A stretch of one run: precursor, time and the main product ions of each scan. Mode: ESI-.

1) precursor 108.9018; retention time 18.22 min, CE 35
62.074 | 961 / 67.317 | 760 / 73.237 | 835 / 94.344 | 835 / 100.489 | 1000

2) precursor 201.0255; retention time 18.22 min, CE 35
50.966 | 109 / 59.014 | 1000 / 90.034 | 105 / 176.846 | 105

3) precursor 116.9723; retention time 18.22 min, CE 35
59.013 | 1000 / 73.029 | 470 / 75.008 | 330 / 99.925 | 572

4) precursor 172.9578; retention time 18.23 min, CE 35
55.294 | 252 / 59.177 | 299 / 70.643 | 280 / 83.766 | 285 / 126.389 | 290 / 154.093 | 269 / 154.947 | 1000

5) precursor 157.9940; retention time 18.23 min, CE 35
59.014 | 1000 / 60.017 | 317 / 64.993 | 20 / 135.036 | 21 / 149.989 | 23

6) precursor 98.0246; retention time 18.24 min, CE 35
50.612 | 848 / 51.153 | 885 / 57.932 | 720 / 69.550 | 1000 / 78.225 | 827

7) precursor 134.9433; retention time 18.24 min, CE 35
59.013 | 1000 / 60.914 | 494 / 87.096 | 425 / 99.925 | 933

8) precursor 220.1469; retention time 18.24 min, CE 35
50.038 | 133 / 53.912 | 133 / 59.013 | 186 / 148.052 | 155 / 166.983 | 222 / 205.123 | 459 / 205.991 | 144 / 211.108 | 132 / 220.146 | 1000

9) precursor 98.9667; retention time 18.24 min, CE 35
59.013 | 410 / 60.993 | 1000 / 72.096 | 265 / 83.994 | 283

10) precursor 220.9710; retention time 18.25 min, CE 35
53.943 | 305 / 59.013 | 1000 / 95.019 | 360 / 108.081 | 298 / 175.063 | 345 / 181.832 | 314 / 205.123 | 465 / 206.126 | 412

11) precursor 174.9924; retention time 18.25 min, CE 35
51.528 | 187 / 52.113 | 186 / 59.013 | 1000 / 82.558 | 143 / 82.852 | 202 / 115.300 | 164 / 135.932 | 176 / 140.540 | 165 / 166.550 | 163

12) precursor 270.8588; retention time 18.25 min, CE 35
59.013 | 1000 / 74.076 | 783 / 94.983 | 855 / 136.889 | 846 / 199.050 | 784

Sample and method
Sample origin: Vibrio cholerae
MS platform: Thermo Fusion Orbitrap
Sample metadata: method: hilic neg; material: bacterial cells; genotype: wild type; strain: N16961 background; sample source: Bacterial origin
Title: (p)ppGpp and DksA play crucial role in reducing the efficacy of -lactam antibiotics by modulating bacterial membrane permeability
